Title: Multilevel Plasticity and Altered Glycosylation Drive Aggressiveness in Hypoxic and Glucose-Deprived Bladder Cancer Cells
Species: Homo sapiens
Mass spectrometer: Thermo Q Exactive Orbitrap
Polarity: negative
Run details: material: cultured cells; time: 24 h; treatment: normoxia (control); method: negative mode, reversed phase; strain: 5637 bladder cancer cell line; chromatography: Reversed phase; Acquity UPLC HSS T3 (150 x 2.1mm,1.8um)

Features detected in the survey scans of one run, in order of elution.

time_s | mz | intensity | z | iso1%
1013 | 201.8796 | 5.4e4 | - | -
1014 | 150.9884 | 7.6e4 | - | -
1014 | 484.7634 | 6.4e4 | - | -
1016 | 176.9606 | 9.4e4 | - | -
1016 | 276.9079 | 7.1e4 | - | -
1016 | 435.8212 | 6.1e4 | - | -
1017 | 150.9760 | 9.7e4 | - | -
1018 | 179.0036 | 1.0e5 | - | -
1018 | 211.8924 | 5.9e4 | - | -
1018 | 583.7461 | 5.8e4 | - | -
1018 | 92.9190 | 5.5e4 | - | -
1018 | 201.9242 | 5.1e4 | - | -
1020 | 150.9885 | 9.4e4 | - | -
1020 | 363.8940 | 7.1e4 | - | -
1020 | 207.9410 | 6.9e4 | - | -
1020 | 316.8720 | 5.7e4 | - | -
1021 | 178.9647 | 2.6e5 | - | -
1021 | 207.9143 | 7.8e4 | - | -
1021 | 379.8218 | 6.9e4 | - | -
1021 | 144.1105 | 6.3e4 | - | -
1021 | 96.9537 | 5.8e4 | - | -
1022 | 322.8523 | 6.6e4 | - | -
1022 | 295.8943 | 5.9e4 | - | -
1022 | 184.9630 | 5.5e4 | - | -
1024 | 174.9636 | 6.3e4 | - | -
1024 | 169.0866 | 6.1e4 | - | -
1024 | 242.9085 | 5.4e4 | - | -
1025 | 174.9427 | 7.5e4 | - | -
1025 | 365.8850 | 6.8e4 | - | -
1026 | 408.7915 | 6.4e4 | - | -
1026 | 308.8993 | 6.1e4 | - | -
1026 | 136.8715 | 5.9e4 | - | -
1026 | 294.8807 | 5.3e4 | - | -
1028 | 175.9513 | 6.9e4 | - | -
1028 | 78.9579 | 6.3e4 | - | -
1029 | 178.9710 | 1.9e5 | - | -
1029 | 231.8543 | 5.4e4 | - | -
1030 | 368.8450 | 7.4e4 | - | -
1032 | 190.8584 | 6.3e4 | - | -
1032 | 541.7119 | 6.3e4 | - | -
1032 | 134.0465 | 6.2e4 | - | -
1032 | 242.9171 | 5.9e4 | - | -
1032 | 118.9654 | 5.1e4 | - | -
1033 | 280.8796 | 6.3e4 | - | -
1033 | 208.0981 | 6.1e4 | - | -
1034 | 229.9644 | 6.4e4 | - | -
1034 | 92.9190 | 5.9e4 | - | -
1034 | 336.8936 | 5.8e4 | - | -
1034 | 218.9638 | 5.6e4 | - | -
1034 | 169.8976 | 5.2e4 | - | -
1036 | 225.9093 | 8.8e4 | - | -
1036 | 324.8801 | 7.4e4 | - | -
1036 | 226.9814 | 6.8e4 | - | -
1036 | 469.7991 | 6.8e4 | - | -
1037 | 255.8228 | 5.1e4 | - | -
1038 | 174.9636 | 6.5e4 | - | -
1038 | 304.9080 | 6.3e4 | - | -
1038 | 202.9611 | 5.6e4 | - | -
1038 | 265.9159 | 4.9e4 | - | -
1040 | 276.8978 | 6.6e4 | - | -
1040 | 207.9413 | 6.6e4 | - | -
1040 | 207.9492 | 6.0e4 | - | -
1041 | 414.7560 | 7.0e4 | - | -
1042 | 174.8650 | 6.6e4 | - | -
1044 | 207.9228 | 7.2e4 | - | -
1045 | 384.8264 | 4.7e4 | - | -
1046 | 278.9434 | 6.7e4 | - | -
1046 | 161.9327 | 6.6e4 | - | -
1046 | 322.8525 | 6.1e4 | - | -
1047 | 176.9618 | 8.9e4 | - | -
1047 | 283.8525 | 6.2e4 | - | -
1049 | 242.9083 | 7.5e4 | - | -
1049 | 212.9294 | 6.1e4 | - | -
1050 | 356.8935 | 7.0e4 | - | -
1050 | 482.8125 | 5.8e4 | - | -
1051 | 150.9464 | 7.2e4 | - | -
1051 | 521.7755 | 6.2e4 | - | -
1051 | 152.9035 | 5.7e4 | - | -
1051 | 309.8688 | 5.3e4 | - | -
1053 | 179.0020 | 6.5e4 | - | -
1053 | 365.8851 | 6.3e4 | - | -
1053 | 435.8213 | 5.6e4 | - | -
1054 | 190.8584 | 7.4e4 | - | -
1054 | 445.8134 | 7.0e4 | - | -
1054 | 229.9644 | 5.7e4 | - | -
1054 | 454.8203 | 5.5e4 | - | -
1058 | 176.9789 | 7.4e4 | - | -
1062 | 583.7461 | 6.2e4 | - | -
1062 | 148.9423 | 5.7e4 | - | -
1063 | 136.8715 | 5.6e4 | - | -
1063 | 218.8860 | 5.0e4 | - | -
1065 | 172.8299 | 7.1e4 | - | -
1065 | 174.9636 | 6.6e4 | - | -
1065 | 305.9107 | 5.5e4 | - | -
1066 | 248.9133 | 6.7e4 | - | -
1067 | 324.8799 | 7.1e4 | - | -
1067 | 302.8207 | 6.6e4 | - | -
1071 | 311.8709 | 5.1e4 | - | -
